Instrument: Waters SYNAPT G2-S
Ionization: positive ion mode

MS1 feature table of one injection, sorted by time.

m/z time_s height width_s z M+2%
856.603 536 4.5e2 7 - -
824.318 536 4.3e2 25 - -
133.064 537 1.7e3 6 - -
724.521 537 1.4e3 7 1 -
834.611 537 8.6e2 5 - -
610.577 537 6.4e2 15 - -
605.387 537 5.8e2 28 - -
351.259 537 3.9e2 13 - -
622.458 537 3.8e2 8 - -
790.589 538 1.9e3 4 1 -
680.495 538 1.3e3 7 1 -
636.469 538 1.2e3 6 - -
307.264 538 5.8e2 6 - -
311.256 539 7.8e3 7 1 -
702.536 539 2.9e3 3 1 -
746.562 539 1.8e3 9 1 -
327.230 539 1.1e3 9 - -
510.393 539 1.0e3 8 1 -
239.149 539 4.6e2 30 - -
575.416 539 4.3e2 7 - -
658.510 540 4.7e3 4 1 -
286.219 540 6.7e2 6 - -
308.207 540 6.6e2 82 - -
355.262 540 5.9e2 7 - -
578.435 540 5.0e2 7 - -
593.443 540 3.9e2 13 - -
256.263 541 7.3e3 3 - -
614.483 541 5.1e3 4 1 -
445.263 541 8.9e2 57 - -
379.193 541 5.2e2 35 - -
909.703 541 5.0e2 15 - -
383.315 541 4.8e2 8 - -
809.613 541 4.0e2 16 - -
467.299 541 3.9e2 14 - -
526.431 542 6.2e3 4 1 -
570.458 542 5.9e3 4 1 -
509.404 542 8.8e2 6 - -
533.310 542 7.3e2 23 - -
642.481 542 4.2e2 16 - -
591.389 542 4.1e2 7 - -
482.405 543 7.5e3 4 1 -
421.352 543 6.9e3 4 1 -
896.464 543 4.6e3 4 - -
337.234 543 4.5e3 4 - -
438.378 543 3.9e3 4 1 -
465.378 543 3.1e3 4 - -
171.138 543 1.8e3 5 - -
415.282 543 1.0e3 5 - -
575.245 543 7.3e2 26 - -
484.254 543 6.9e2 18 - -
443.334 543 6.3e2 26 - -
503.335 543 5.4e2 5 - -
391.284 543 4.6e2 6 - -
377.326 544 6.7e3 3 1 -
355.284 544 2.9e3 16 1 -
741.230 544 2.4e3 3 - -
333.299 544 1.9e3 4 - -
151.097 544 1.4e3 4 - -
371.256 544 1.3e3 5 - -
437.287 544 9.6e2 6 - -
495.353 544 8.3e2 25 - -
823.315 544 7.2e2 38 - -
489.280 544 5.4e2 10 - -
864.678 545 1.5e3 18 1 -
788.606 545 1.4e3 4 - -
480.329 545 1.1e3 3 - -
774.554 545 4.4e2 12 - -
282.280 546 2.5e3 4 - -
732.518 546 7.8e2 4 - -
251.047 546 6.7e2 7 - -
705.502 546 5.9e2 13 - -
592.128 546 4.2e2 23 - -
690.530 546 4.1e2 23 - -
793.594 548 4.3e3 5 1 -
814.572 548 3.6e3 5 1 25
325.211 548 3.0e3 5 - -
516.426 548 1.7e3 5 - -
818.606 548 1.6e3 5 - -
688.487 548 1.5e3 10 - -
544.457 548 1.5e3 14 - -
830.545 548 1.5e3 6 - -
327.253 548 1.3e3 13 - -
909.793 548 1.3e3 6 1 -
236.168 548 1.2e3 10 - -
719.542 548 1.2e3 5 - -
821.651 548 1.1e3 16 - -
539.379 548 8.6e2 47 - -
535.252 548 7.7e2 10 1 -
365.278 548 7.4e2 8 - -
714.586 548 7.1e2 11 1 -
481.315 548 6.0e2 9 - -
818.358 548 5.7e2 7 - -
735.517 548 5.7e2 12 - -
594.412 548 5.5e2 5 - -
415.155 548 5.4e2 13 - -
638.389 548 5.2e2 6 - -
451.327 548 4.8e2 11 - -
149.024 548 4.6e2 11 - -
268.264 548 4.2e2 10 - -
684.577 548 3.9e2 8 - -
451.303 549 1.4e3 7 - -
399.251 549 1.1e3 5 - -
376.318 549 9.4e2 6 - -
794.636 549 9.3e2 13 1 -
556.441 549 6.8e2 24 1 -
467.277 549 6.8e2 10 - -
466.375 549 6.0e2 8 - -
494.353 549 5.1e2 20 - -
479.276 549 5.1e2 11 - -
104.071 549 4.5e2 54 - -
383.364 549 4.2e2 6 - -
777.542 549 3.9e2 21 - -
591.219 550 1.1e3 21 - -
839.288 550 7.8e2 18 - -
457.292 550 6.3e2 22 - -
463.303 550 6.2e2 7 - -
577.444 550 6.0e2 19 - -
557.410 550 5.0e2 10 - -
584.491 550 4.1e2 6 - -
531.234 550 4.1e2 7 - -
357.212 551 8.0e2 247 - -
489.289 551 6.6e2 42 - -
733.522 551 5.5e2 7 - -
583.405 551 5.4e2 17 - -
473.310 551 5.4e2 25 - -
666.603 551 5.1e2 24 1 -
396.210 551 3.8e2 24 - -
325.271 552 2.3e3 6 - -
820.650 552 1.8e3 29 - -
832.594 552 1.0e3 10 - -
350.254 552 9.8e2 79 - -
355.070 552 9.4e2 6 - -
371.102 552 8.7e2 5 - -
550.416 552 7.0e2 11 - -
576.247 552 4.8e2 25 - -
788.573 553 2.1e3 6 1 -
804.603 553 1.8e3 4 - -
745.545 553 1.3e3 5 1 30
832.600 553 1.1e3 7 - -
237.150 553 6.1e2 8 - -
760.578 554 3.8e3 4 1 -
744.547 554 2.6e3 7 1 24
381.276 554 1.9e3 4 1 -
424.282 554 1.4e3 6 - -
441.320 554 1.3e3 4 - -
846.657 554 1.2e3 3 - -
397.249 554 1.0e3 4 - -
908.703 554 1.0e3 32 1 -
638.383 554 7.1e2 18 - -
915.758 554 5.2e2 10 - -
465.378 554 4.4e2 16 - -
947.672 554 4.3e2 5 - -
781.578 554 4.3e2 13 - -
672.525 555 5.6e3 3 1 -
716.551 555 3.8e3 5 1 12
700.520 555 3.1e3 8 1 -
397.378 555 2.1e3 5 - -
601.434 555 7.5e2 45 - -
846.644 555 7.2e2 5 - -
639.465 555 6.4e2 8 - -
485.346 555 5.7e2 4 - -
663.453 555 5.6e2 11 - -
545.343 555 5.5e2 8 - -
721.447 555 4.8e2 4 - -
596.445 555 4.4e2 6 - -
144.102 555 3.8e2 12 - -
1008.787 555 3.8e2 8 - -
628.498 556 7.2e3 4 1 -
814.588 556 6.8e3 6 1 16
858.615 556 3.7e3 6 1 13
656.493 556 3.6e3 7 1 -
612.468 556 2.5e3 7 1 -
283.263 556 2.1e3 9 - -
902.640 556 1.6e3 5 1 28
529.371 556 1.5e3 5 - -
589.370 556 1.4e3 6 - -
568.441 556 1.2e3 8 1 -
573.395 556 1.1e3 6 1 -
551.427 556 9.4e2 12 - -
677.423 556 9.4e2 8 - -
633.397 556 8.2e2 8 - -
638.395 556 6.5e2 22 - -
489.283 556 6.1e2 11 1 -
689.493 556 5.7e2 12 1 -
753.534 556 5.6e2 19 - -
798.557 556 5.4e2 24 - -
337.105 556 5.0e2 23 - -
841.586 556 4.9e2 21 - -
418.265 556 4.6e2 23 - -
584.473 557 7.3e3 4 1 -
340.394 557 1.7e3 6 - -
250.178 557 1.5e3 4 - -
617.423 557 1.2e3 5 - -
835.518 557 1.0e3 6 1 -
551.414 557 9.0e2 8 - -
731.493 557 7.6e2 11 1 -
266.173 557 7.6e2 9 - -
595.443 557 7.0e2 6 - -
600.471 557 6.1e2 6 - -
838.661 557 5.9e2 10 - -
